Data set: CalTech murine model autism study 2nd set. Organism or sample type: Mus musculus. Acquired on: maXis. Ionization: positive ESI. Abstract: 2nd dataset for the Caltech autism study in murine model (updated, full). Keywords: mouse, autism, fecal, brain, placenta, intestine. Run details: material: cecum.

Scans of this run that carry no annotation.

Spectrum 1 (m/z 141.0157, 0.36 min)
81.047, 5 / 82.027, 2 / 95.023, 4 / 96.019, 2 / 96.043, 2 / 96.064, 2 / 97.968, 2 / 98.061, 2 / 112.043, 5 / 114.092, 2 / 115.035, 2 / 122.026, 8 / 123.054, 33 / 124.043, 3 / 124.061, 3 / 141.016, 100

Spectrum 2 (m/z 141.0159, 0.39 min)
95.048, 3 / 97.970, 4 / 112.039, 7 / 122.025, 8 / 123.054, 19 / 123.123, 1 / 131.973, 3 / 141.014, 100

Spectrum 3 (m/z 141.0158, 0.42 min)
97.958, 2 / 97.971, 4 / 99.084, 2 / 112.037, 10 / 113.962, 5 / 115.969, 2 / 122.023, 2 / 123.020, 3 / 123.053, 4 / 128.017, 4 / 129.961, 3 / 141.016, 100

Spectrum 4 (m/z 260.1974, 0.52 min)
84.083, 28 / 86.098, 11 / 127.042, 8 / 127.090, 5 / 129.103, 9 / 130.088, 15 / 137.051, 6 / 139.042, 6 / 141.016, 100 / 141.053, 26 / 144.034, 5 / 147.886, 6 / 151.043, 8 / 153.076, 7 / 159.024, 5 / 175.031, 7 / 182.076, 6 / 208.085, 5 / 211.121, 6 / 212.793, 5 / 217.964, 8 / 218.957, 25 / 219.960, 11 / 223.061, 6 / 243.079, 6 / 243.183, 11 / 255.152, 6 / 260.194, 59

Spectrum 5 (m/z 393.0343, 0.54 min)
147.053, 5 / 156.980, 20 / 165.080, 5 / 174.993, 62 / 175.998, 5 / 184.094, 5 / 193.003, 100 / 194.008, 11 / 204.119, 5 / 205.125, 5 / 211.010, 19 / 244.123, 7 / 255.137, 5 / 256.086, 5 / 265.100, 7 / 267.150, 6 / 275.010, 58 / 275.050, 7 / 276.016, 7 / 276.053, 5 / 278.048, 7 / 293.018, 62 / 293.124, 5 / 294.015, 8 / 296.000, 6 / 322.162, 5 / 373.139, 5 / 374.147, 6

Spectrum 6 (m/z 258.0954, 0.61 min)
84.079, 34 / 86.096, 22 / 89.062, 12 / 99.044, 27 / 114.067, 13 / 120.042, 14 / 130.094, 14 / 132.101, 25 / 133.038, 19 / 136.076, 15 / 137.074, 13 / 138.093, 16 / 147.079, 13 / 160.100, 12 / 160.969, 13 / 163.041, 26 / 168.062, 20 / 176.071, 17 / 179.035, 17 / 193.063, 22 / 195.127, 12 / 220.173, 13 / 221.045, 22 / 222.159, 13 / 224.101, 12 / 242.161, 15 / 243.122, 27 / 258.095, 100

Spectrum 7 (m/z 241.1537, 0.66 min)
84.085, 9 / 105.071, 8 / 112.039, 9 / 122.025, 16 / 125.995, 7 / 126.066, 15 / 127.052, 16 / 134.028, 9 / 138.048, 8 / 139.997, 7 / 140.033, 18 / 142.035, 8 / 147.075, 10 / 150.059, 8 / 167.074, 11 / 177.069, 11 / 191.058, 9 / 195.027, 10 / 205.194, 9 / 205.975, 7 / 206.041, 12 / 207.015, 9 / 217.042, 9 / 223.091, 7 / 223.198, 8 / 225.073, 13 / 226.072, 8 / 241.155, 100

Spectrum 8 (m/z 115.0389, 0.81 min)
87.043, 50 / 115.039, 100

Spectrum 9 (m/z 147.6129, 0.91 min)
75.093, 3 / 84.082, 3 / 84.959, 3 / 102.972, 3 / 105.036, 3 / 107.049, 100 / 108.055, 3 / 112.114, 16 / 113.114, 3 / 118.062, 2 / 121.064, 9 / 125.062, 2 / 129.139, 13 / 130.969, 3 / 131.035, 2 / 139.098, 7 / 146.111, 3

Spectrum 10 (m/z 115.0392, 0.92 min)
87.044, 51 / 115.037, 100

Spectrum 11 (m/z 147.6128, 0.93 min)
75.087, 2 / 76.100, 3 / 78.996, 4 / 84.079, 3 / 100.078, 6 / 107.029, 3 / 107.050, 100 / 108.054, 10 / 112.112, 2 / 121.065, 10 / 122.066, 2 / 129.136, 6 / 130.091, 5 / 135.009, 3 / 139.098, 14

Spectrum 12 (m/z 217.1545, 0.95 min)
84.961, 8 / 86.096, 16 / 101.060, 6 / 116.964, 6 / 117.059, 9 / 125.989, 9 / 128.965, 8 / 132.104, 7 / 144.079, 9 / 144.104, 7 / 153.978, 7 / 170.079, 9 / 171.991, 7 / 172.091, 7 / 173.126, 7 / 181.129, 10 / 184.106, 7 / 189.077, 9 / 191.017, 7 / 193.953, 7 / 195.023, 8 / 198.117, 7 / 199.129, 8 / 200.096, 7 / 200.131, 8 / 204.039, 7 / 204.070, 6 / 217.153, 100

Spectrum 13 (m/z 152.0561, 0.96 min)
109.053, 8 / 110.024, 7 / 110.035, 9 / 125.000, 4 / 125.062, 6 / 135.030, 15 / 152.055, 100

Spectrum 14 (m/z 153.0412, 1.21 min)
106.065, 11 / 110.976, 7 / 120.007, 7 / 126.067, 12 / 130.085, 4 / 132.063, 13 / 135.098, 8 / 136.023, 7 / 137.016, 9 / 149.074, 10 / 153.042, 100

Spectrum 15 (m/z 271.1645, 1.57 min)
86.096, 5 / 87.056, 3 / 107.048, 4 / 120.089, 3 / 129.101, 4 / 136.071, 3 / 144.105, 4 / 146.096, 3 / 154.092, 4 / 157.066, 3 / 171.110, 9 / 177.125, 3 / 178.060, 3 / 179.162, 3 / 186.085, 3 / 192.102, 3 / 195.069, 3 / 206.080, 3 / 209.102, 3 / 223.153, 3 / 226.048, 4 / 235.111, 3 / 238.082, 3 / 239.125, 3 / 254.160, 4 / 256.832, 4 / 269.156, 3 / 271.165, 100

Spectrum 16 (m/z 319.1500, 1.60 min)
86.095, 15 / 120.079, 6 / 136.063, 6 / 162.051, 7 / 165.068, 6 / 171.124, 7 / 187.070, 7 / 201.126, 11 / 215.085, 10 / 216.110, 5 / 227.053, 5 / 231.074, 13 / 233.138, 7 / 235.104, 5 / 258.151, 5 / 259.119, 17 / 274.105, 5 / 274.132, 5 / 275.141, 5 / 277.128, 100 / 278.125, 14 / 283.113, 6 / 284.095, 14 / 301.142, 6 / 302.128, 47 / 303.119, 7 / 317.134, 7 / 319.147, 88

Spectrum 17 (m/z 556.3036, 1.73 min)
86.095, 6 / 116.069, 5 / 155.118, 9 / 183.111, 7 / 191.073, 5 / 200.140, 44 / 209.089, 7 / 213.123, 90 / 214.127, 10 / 227.094, 8 / 228.134, 16 / 230.071, 6 / 230.113, 100 / 231.115, 12 / 310.126, 6 / 326.175, 7 / 327.201, 22 / 329.181, 11 / 344.181, 17 / 430.169, 5 / 553.198, 5 / 553.294, 13 / 553.774, 5 / 553.944, 6 / 554.215, 11 / 554.248, 8 / 554.339, 6 / 556.309, 52

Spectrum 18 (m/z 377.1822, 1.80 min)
86.095, 88 / 87.047, 32 / 110.074, 40 / 114.066, 32 / 136.079, 30 / 141.098, 33 / 159.093, 42 / 166.088, 38 / 173.126, 31 / 188.071, 75 / 200.127, 43 / 208.833, 30 / 218.100, 32 / 227.121, 43 / 246.089, 47 / 255.112, 33 / 263.138, 74 / 279.134, 33 / 301.117, 100 / 323.198, 33 / 332.159, 39 / 353.167, 35 / 359.177, 42 / 361.088, 31 / 362.114, 33 / 375.118, 34 / 375.171, 41 / 375.200, 39

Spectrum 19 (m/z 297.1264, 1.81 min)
86.100, 21 / 120.080, 96 / 121.084, 12 / 123.075, 12 / 136.077, 23 / 143.118, 22 / 156.078, 13 / 159.078, 18 / 162.096, 26 / 166.049, 13 / 175.116, 16 / 180.103, 100 / 181.106, 25 / 182.128, 12 / 199.116, 12 / 204.121, 17 / 209.130, 14 / 213.085, 19 / 224.106, 14 / 229.146, 12 / 232.101, 12 / 234.101, 19 / 253.160, 15 / 278.100, 16 / 291.829, 14 / 295.167, 31 / 295.213, 19 / 297.124, 43

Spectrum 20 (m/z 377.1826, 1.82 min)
86.097, 50 / 104.054, 48 / 114.064, 21 / 120.080, 23 / 128.058, 17 / 143.119, 41 / 147.111, 20 / 155.083, 17 / 157.083, 20 / 170.061, 23 / 171.118, 17 / 184.045, 20 / 201.100, 18 / 201.128, 47 / 205.094, 21 / 218.099, 53 / 255.103, 31 / 263.138, 27 / 270.114, 19 / 301.115, 23 / 343.122, 26 / 359.215, 22 / 367.180, 24 / 375.144, 32 / 375.190, 21 / 375.206, 20 / 375.248, 19 / 377.187, 100

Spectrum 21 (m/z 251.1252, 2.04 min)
86.098, 36 / 87.101, 14 / 116.074, 13 / 118.032, 14 / 129.096, 15 / 137.041, 14 / 137.061, 19 / 138.130, 13 / 141.058, 17 / 144.123, 13 / 145.095, 36 / 161.045, 20 / 181.104, 16 / 189.127, 18 / 190.121, 17 / 199.086, 16 / 203.063, 24 / 204.107, 20 / 215.121, 14 / 217.102, 14 / 229.114, 14 / 229.139, 14 / 234.074, 17 / 238.105, 13 / 241.059, 17 / 243.148, 15 / 247.110, 17 / 251.125, 100

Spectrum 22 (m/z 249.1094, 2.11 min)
86.097, 9 / 88.862, 3 / 107.050, 4 / 118.087, 10 / 132.066, 3 / 133.097, 3 / 143.093, 4 / 162.088, 4 / 162.138, 4 / 173.071, 4 / 184.187, 4 / 189.097, 4 / 191.067, 3 / 197.060, 3 / 201.091, 3 / 203.147, 4 / 205.049, 3 / 206.079, 5 / 208.173, 3 / 221.133, 4 / 225.092, 11 / 226.131, 6 / 227.123, 12 / 229.203, 5 / 237.088, 6 / 241.032, 3 / 242.114, 6 / 249.109, 100

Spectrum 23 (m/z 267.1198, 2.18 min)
86.095, 7 / 107.052, 5 / 112.038, 5 / 120.082, 7 / 121.066, 5 / 123.052, 7 / 125.075, 4 / 127.113, 4 / 137.056, 4 / 146.057, 4 / 146.098, 5 / 151.054, 4 / 152.093, 4 / 164.064, 4 / 178.093, 5 / 179.102, 5 / 186.047, 6 / 187.108, 4 / 194.096, 5 / 195.050, 5 / 199.995, 4 / 205.029, 6 / 220.091, 4 / 220.134, 7 / 236.125, 4 / 243.149, 6 / 245.142, 5 / 267.119, 100

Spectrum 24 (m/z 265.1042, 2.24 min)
84.080, 6 / 100.075, 9 / 101.024, 8 / 120.079, 7 / 121.082, 7 / 124.073, 7 / 129.104, 9 / 156.081, 9 / 167.074, 7 / 172.007, 8 / 172.119, 8 / 178.089, 9 / 189.033, 8 / 190.084, 7 / 200.064, 7 / 201.132, 7 / 203.141, 7 / 205.105, 12 / 214.130, 10 / 215.114, 8 / 218.136, 7 / 223.127, 9 / 233.072, 8 / 247.086, 7 / 248.087, 7 / 249.136, 9 / 253.065, 8 / 265.104, 100

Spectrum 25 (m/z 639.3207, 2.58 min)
86.096, 61 / 120.081, 54 / 169.135, 30 / 180.107, 28 / 183.116, 32 / 193.097, 33 / 200.141, 46 / 218.108, 28 / 263.142, 57 / 279.131, 30 / 293.142, 30 / 311.143, 43 / 341.218, 30 / 452.213, 85 / 453.228, 56 / 488.235, 32 / 555.284, 32 / 585.297, 39 / 594.306, 29 / 619.284, 30 / 621.305, 46 / 636.281, 35 / 636.332, 52 / 636.413, 29 / 636.876, 36 / 637.213, 31 / 637.301, 39 / 639.328, 100

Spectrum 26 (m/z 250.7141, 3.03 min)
84.088, 17 / 107.088, 27 / 117.069, 12 / 130.083, 13 / 131.093, 12 / 133.099, 13 / 135.121, 35 / 144.090, 14 / 145.062, 12 / 145.102, 12 / 147.116, 18 / 159.115, 18 / 160.121, 21 / 161.074, 13 / 164.981, 15 / 168.134, 13 / 174.092, 18 / 179.143, 15 / 205.991, 13 / 213.183, 14 / 221.280, 15 / 232.185, 13 / 233.153, 39 / 233.198, 100 / 234.161, 18 / 236.086, 17 / 242.211, 74 / 249.154, 29

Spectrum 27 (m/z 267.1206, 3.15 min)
93.069, 15 / 100.027, 13 / 107.050, 18 / 119.088, 11 / 123.053, 12 / 126.095, 16 / 131.082, 16 / 131.101, 11 / 137.062, 12 / 152.073, 10 / 155.109, 12 / 158.075, 11 / 160.123, 12 / 161.097, 15 / 162.106, 13 / 172.157, 12 / 173.133, 12 / 179.046, 11 / 222.186, 11 / 245.170, 11 / 250.210, 21 / 252.166, 11 / 257.145, 11 / 258.716, 19 / 259.098, 10 / 259.212, 11 / 265.240, 11 / 267.122, 100

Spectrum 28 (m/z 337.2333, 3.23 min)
95.083, 9 / 106.094, 8 / 129.139, 10 / 141.120, 7 / 142.076, 10 / 161.128, 12 / 183.119, 10 / 185.143, 11 / 193.122, 7 / 203.223, 11 / 215.181, 8 / 233.194, 39 / 257.131, 7 / 267.221, 8 / 270.237, 100 / 270.740, 12 / 273.109, 7 / 279.244, 24 / 279.742, 10 / 288.251, 60 / 288.754, 33 / 289.256, 12 / 303.163, 7 / 305.127, 8 / 318.179, 7 / 318.720, 8 / 335.070, 11 / 335.699, 7

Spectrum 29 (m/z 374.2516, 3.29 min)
119.078, 9 / 120.083, 15 / 122.098, 9 / 135.114, 12 / 147.115, 18 / 149.090, 14 / 170.059, 11 / 192.114, 10 / 208.158, 12 / 213.075, 10 / 215.097, 11 / 216.097, 10 / 235.195, 12 / 239.094, 9 / 279.158, 9 / 297.176, 10 / 298.099, 9 / 303.151, 9 / 313.915, 9 / 319.193, 10 / 345.719, 12 / 347.187, 11 / 359.258, 9 / 371.731, 11 / 372.164, 11 / 372.189, 12 / 372.239, 30 / 374.251, 100

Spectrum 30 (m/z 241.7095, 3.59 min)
81.070, 89 / 93.075, 34 / 97.099, 33 / 104.083, 43 / 105.071, 57 / 106.095, 37 / 109.100, 54 / 126.019, 46 / 131.068, 36 / 149.132, 86 / 156.098, 42 / 157.102, 34 / 161.058, 39 / 175.129, 33 / 178.143, 45 / 182.163, 35 / 186.135, 45 / 187.150, 52 / 192.099, 47 / 194.152, 34 / 199.147, 60 / 212.169, 65 / 233.191, 100 / 234.011, 35 / 234.187, 68 / 237.177, 50 / 239.211, 86 / 240.191, 36

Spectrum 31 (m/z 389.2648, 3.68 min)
104.071, 96 / 109.101, 67 / 125.065, 68 / 150.125, 53 / 172.119, 66 / 179.146, 42 / 209.127, 75 / 235.085, 43 / 243.140, 42 / 245.086, 45 / 250.151, 47 / 264.135, 45 / 264.162, 43 / 267.203, 47 / 269.096, 49 / 271.202, 67 / 283.151, 47 / 303.157, 63 / 342.170, 43 / 352.216, 54 / 354.240, 43 / 370.126, 45 / 371.194, 46 / 371.253, 63 / 372.265, 100 / 386.729, 61 / 387.187, 59 / 387.230, 87

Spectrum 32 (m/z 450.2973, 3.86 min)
86.098, 5 / 110.072, 4 / 114.065, 5 / 121.095, 4 / 128.103, 6 / 136.084, 5 / 137.059, 5 / 150.062, 5 / 151.071, 5 / 151.110, 7 / 156.076, 4 / 191.149, 5 / 219.119, 5 / 227.143, 6 / 228.114, 6 / 233.083, 5 / 247.111, 4 / 253.193, 5 / 287.200, 5 / 337.210, 4 / 371.262, 4 / 401.232, 5 / 404.293, 12 / 444.224, 4 / 447.273, 10 / 448.278, 9 / 448.368, 5 / 450.297, 100

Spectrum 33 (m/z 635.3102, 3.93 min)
166.086, 14 / 279.114, 16 / 297.126, 18 / 298.130, 9 / 309.124, 13 / 311.139, 11 / 337.117, 30 / 338.126, 19 / 339.134, 50 / 340.136, 8 / 343.163, 8 / 369.143, 17 / 370.155, 9 / 371.163, 18 / 372.164, 9 / 462.199, 15 / 464.217, 7 / 468.250, 10 / 478.204, 12 / 479.206, 9 / 494.230, 14 / 536.227, 12 / 593.339, 14 / 603.282, 55 / 604.290, 22 / 633.302, 8 / 633.371, 8 / 635.311, 100

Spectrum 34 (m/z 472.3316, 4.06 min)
81.070, 10 / 120.082, 7 / 147.115, 11 / 158.120, 6 / 173.136, 6 / 175.135, 6 / 186.133, 5 / 187.160, 6 / 203.141, 6 / 205.135, 5 / 275.201, 7 / 276.210, 6 / 301.150, 5 / 345.170, 6 / 347.156, 10 / 377.232, 6 / 431.282, 5 / 434.320, 6 / 452.290, 6 / 453.301, 6 / 453.333, 7 / 454.281, 6 / 469.283, 8 / 469.330, 5 / 470.238, 8 / 470.283, 10 / 470.318, 9 / 472.327, 100

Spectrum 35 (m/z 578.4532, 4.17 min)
135.119, 6 / 147.120, 4 / 171.151, 6 / 175.149, 4 / 188.174, 5 / 189.118, 5 / 215.128, 4 / 224.134, 5 / 286.109, 4 / 337.249, 5 / 430.337, 6 / 462.353, 5 / 484.109, 4 / 490.947, 4 / 507.388, 4 / 516.309, 4 / 524.421, 6 / 542.435, 11 / 545.141, 4 / 556.253, 5 / 560.427, 5 / 561.445, 7 / 566.829, 4 / 575.362, 5 / 576.320, 4 / 576.373, 5 / 576.454, 4 / 578.453, 100

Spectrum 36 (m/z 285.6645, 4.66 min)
81.069, 8 / 105.069, 8 / 119.084, 12 / 133.100, 13 / 157.106, 8 / 177.086, 10 / 192.089, 10 / 199.063, 8 / 206.116, 40 / 211.113, 11 / 215.119, 47 / 217.117, 10 / 224.124, 100 / 233.128, 66 / 234.135, 10 / 235.123, 8 / 239.191, 8 / 242.134, 42 / 251.141, 43 / 252.139, 8 / 252.192, 10 / 260.148, 72 / 262.884, 13 / 263.152, 14 / 269.105, 8 / 271.119, 9 / 272.157, 42 / 274.158, 13

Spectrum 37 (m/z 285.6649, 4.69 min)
119.087, 8 / 136.051, 8 / 145.096, 12 / 165.070, 11 / 171.116, 8 / 177.129, 14 / 178.093, 15 / 183.103, 8 / 192.101, 14 / 196.095, 8 / 199.103, 15 / 200.116, 13 / 206.115, 14 / 215.121, 53 / 224.125, 100 / 233.131, 63 / 242.138, 29 / 251.111, 13 / 251.140, 75 / 260.149, 70 / 262.867, 9 / 263.149, 11 / 263.171, 9 / 269.106, 21 / 269.157, 9 / 272.157, 50 / 274.158, 21 / 283.169, 13

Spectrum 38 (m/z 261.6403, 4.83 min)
105.069, 13 / 149.055, 13 / 155.056, 18 / 171.038, 12 / 173.132, 13 / 176.088, 12 / 185.083, 16 / 187.088, 17 / 195.094, 13 / 198.228, 17 / 200.114, 13 / 202.822, 14 / 207.056, 13 / 211.119, 26 / 211.154, 16 / 213.094, 16 / 214.112, 24 / 223.121, 46 / 225.091, 15 / 231.121, 19 / 231.179, 12 / 232.094, 15 / 232.122, 100 / 233.136, 16 / 241.124, 97 / 250.090, 12 / 250.128, 52 / 259.141, 37

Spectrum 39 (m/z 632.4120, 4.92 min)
135.117, 3 / 159.116, 6 / 161.132, 2 / 165.126, 2 / 185.133, 2 / 189.128, 2 / 229.156, 5 / 335.150, 2 / 337.253, 3 / 355.262, 11 / 373.276, 4 / 391.287, 3 / 410.763, 3 / 411.222, 3 / 419.263, 3 / 429.228, 12 / 430.238, 5 / 437.267, 3 / 446.290, 2 / 447.186, 2 / 447.242, 39 / 448.248, 6 / 449.242, 2 / 465.252, 5 / 599.387, 2 / 623.412, 4 / 629.438, 2 / 632.414, 100

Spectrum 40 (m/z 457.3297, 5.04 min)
81.071, 27 / 119.083, 29 / 131.086, 33 / 133.101, 38 / 147.117, 49 / 159.117, 24 / 165.091, 21 / 171.121, 20 / 173.136, 43 / 175.147, 32 / 177.131, 21 / 199.144, 39 / 201.161, 34 / 222.100, 23 / 247.176, 22 / 289.217, 25 / 357.270, 24 / 411.328, 25 / 418.840, 39 / 427.837, 24 / 428.349, 22 / 439.319, 47 / 440.329, 23 / 442.311, 23 / 445.872, 21 / 455.263, 24 / 455.310, 35 / 457.327, 100

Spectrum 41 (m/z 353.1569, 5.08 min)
99.973, 3 / 108.076, 2 / 132.094, 2 / 137.093, 2 / 159.119, 4 / 160.080, 2 / 163.111, 2 / 165.125, 2 / 189.164, 3 / 209.097, 2 / 222.139, 3 / 239.177, 2 / 241.163, 2 / 243.118, 2 / 247.143, 3 / 250.154, 2 / 263.156, 2 / 271.065, 2 / 271.141, 2 / 281.067, 2 / 310.270, 3 / 335.212, 2 / 335.346, 2 / 335.704, 2 / 337.252, 2 / 351.215, 13 / 351.429, 3 / 353.155, 100

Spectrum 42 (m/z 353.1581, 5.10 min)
86.098, 7 / 133.045, 6 / 133.098, 7 / 147.116, 8 / 149.133, 6 / 155.089, 8 / 165.047, 6 / 193.055, 6 / 194.127, 6 / 198.140, 10 / 203.119, 5 / 237.166, 5 / 266.053, 7 / 268.115, 5 / 271.141, 6 / 273.237, 9 / 283.153, 6 / 284.121, 6 / 293.238, 8 / 322.832, 9 / 335.181, 10 / 335.213, 11 / 336.227, 9 / 337.234, 6 / 350.147, 5 / 351.138, 8 / 351.206, 18 / 353.158, 100

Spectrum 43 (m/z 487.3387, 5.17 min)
131.086, 23 / 145.099, 28 / 159.117, 47 / 173.136, 34 / 185.138, 29 / 187.147, 40 / 191.142, 39 / 201.163, 33 / 203.180, 25 / 217.156, 28 / 231.136, 24 / 233.157, 26 / 407.293, 29 / 412.321, 28 / 425.306, 31 / 441.332, 50 / 443.314, 29 / 448.380, 23 / 448.873, 54 / 451.310, 25 / 453.325, 23 / 457.381, 44 / 457.885, 52 / 469.323, 32 / 471.323, 26 / 481.257, 28 / 484.900, 31 / 487.337, 100

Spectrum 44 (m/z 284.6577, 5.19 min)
107.087, 15 / 124.016, 7 / 173.135, 6 / 177.026, 6 / 180.093, 10 / 193.039, 7 / 204.112, 14 / 205.106, 9 / 207.141, 6 / 213.112, 14 / 214.112, 16 / 219.131, 9 / 223.119, 72 / 224.119, 14 / 227.099, 6 / 227.132, 6 / 232.124, 100 / 233.120, 8 / 239.179, 9 / 241.128, 19 / 242.136, 6 / 250.140, 11 / 253.137, 15 / 261.766, 6 / 262.139, 21 / 264.304, 8 / 271.148, 20 / 273.152, 22

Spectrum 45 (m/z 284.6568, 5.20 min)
104.141, 13 / 169.063, 16 / 172.088, 12 / 179.073, 10 / 181.100, 15 / 184.007, 15 / 195.085, 14 / 199.094, 13 / 201.122, 14 / 205.108, 11 / 213.765, 11 / 214.113, 46 / 219.026, 11 / 220.110, 11 / 223.118, 100 / 232.123, 99 / 233.128, 15 / 241.129, 71 / 244.143, 18 / 246.228, 12 / 250.136, 17 / 253.137, 44 / 262.114, 12 / 262.139, 29 / 267.868, 11 / 271.146, 45 / 273.147, 12 / 282.161, 16

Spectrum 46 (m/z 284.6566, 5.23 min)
79.053, 13 / 84.084, 14 / 85.065, 11 / 132.103, 12 / 145.098, 13 / 160.096, 10 / 173.094, 10 / 190.088, 11 / 207.139, 14 / 222.117, 9 / 223.120, 54 / 232.123, 100 / 233.128, 25 / 235.123, 10 / 236.139, 16 / 241.123, 45 / 245.185, 10 / 250.142, 9 / 253.121, 17 / 253.142, 17 / 254.144, 17 / 259.134, 21 / 262.117, 11 / 262.141, 37 / 269.168, 11 / 271.142, 15 / 273.151, 15 / 281.144, 10

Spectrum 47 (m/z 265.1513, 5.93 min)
81.073, 26 / 113.966, 31 / 133.100, 28 / 143.089, 18 / 155.976, 18 / 165.093, 19 / 172.128, 23 / 174.080, 18 / 187.086, 18 / 195.163, 20 / 196.086, 19 / 196.106, 19 / 200.035, 19 / 202.129, 27 / 216.059, 16 / 217.041, 20 / 224.086, 16 / 228.164, 19 / 233.133, 20 / 235.115, 30 / 242.111, 21 / 244.123, 57 / 244.828, 17 / 245.137, 100 / 247.125, 19 / 253.145, 18 / 254.142, 30 / 258.715, 18

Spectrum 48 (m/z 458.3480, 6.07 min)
95.084, 13 / 107.091, 7 / 119.085, 17 / 121.102, 8 / 135.080, 11 / 161.131, 7 / 167.108, 5 / 173.132, 6 / 175.151, 5 / 187.153, 6 / 189.162, 8 / 215.157, 4 / 219.171, 6 / 277.213, 4 / 295.705, 4 / 297.253, 6 / 315.252, 9 / 395.310, 6 / 410.834, 6 / 415.207, 20 / 419.850, 5 / 420.344, 6 / 428.346, 10 / 439.323, 8 / 440.357, 4 / 441.339, 12 / 456.319, 9 / 458.347, 100

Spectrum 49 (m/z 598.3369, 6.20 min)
128.076, 5 / 146.063, 13 / 162.054, 44 / 163.057, 5 / 164.058, 3 / 190.050, 17 / 191.054, 4 / 199.146, 6 / 208.060, 100 / 209.061, 14 / 213.167, 5 / 355.261, 44 / 356.264, 5 / 462.263, 4 / 480.277, 4 / 498.296, 7 / 511.311, 4 / 530.305, 4 / 547.339, 4 / 562.310, 4 / 573.282, 5 / 575.300, 6 / 577.340, 7 / 579.360, 3 / 580.330, 7 / 581.330, 4 / 595.271, 4 / 598.340, 6

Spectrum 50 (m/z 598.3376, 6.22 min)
123.054, 4 / 131.086, 3 / 146.060, 23 / 162.055, 57 / 163.061, 9 / 190.051, 28 / 191.054, 5 / 208.061, 100 / 209.060, 9 / 213.156, 4 / 227.182, 3 / 245.155, 7 / 273.183, 3 / 337.244, 4 / 355.211, 4 / 355.264, 36 / 356.263, 9 / 463.277, 5 / 480.276, 5 / 529.320, 6 / 531.334, 4 / 562.307, 5 / 573.264, 5 / 575.329, 5 / 577.338, 4 / 580.338, 7 / 595.345, 4 / 598.343, 7

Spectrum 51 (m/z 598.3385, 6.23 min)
146.059, 11 / 147.118, 3 / 157.101, 2 / 162.054, 45 / 163.057, 2 / 190.051, 17 / 191.057, 2 / 208.060, 100 / 209.064, 11 / 245.156, 2 / 247.174, 2 / 254.204, 4 / 337.249, 3 / 355.206, 3 / 355.261, 40 / 356.259, 6 / 373.272, 3 / 462.271, 3 / 480.286, 2 / 547.325, 2 / 562.316, 5 / 577.276, 2 / 580.335, 7 / 596.258, 2
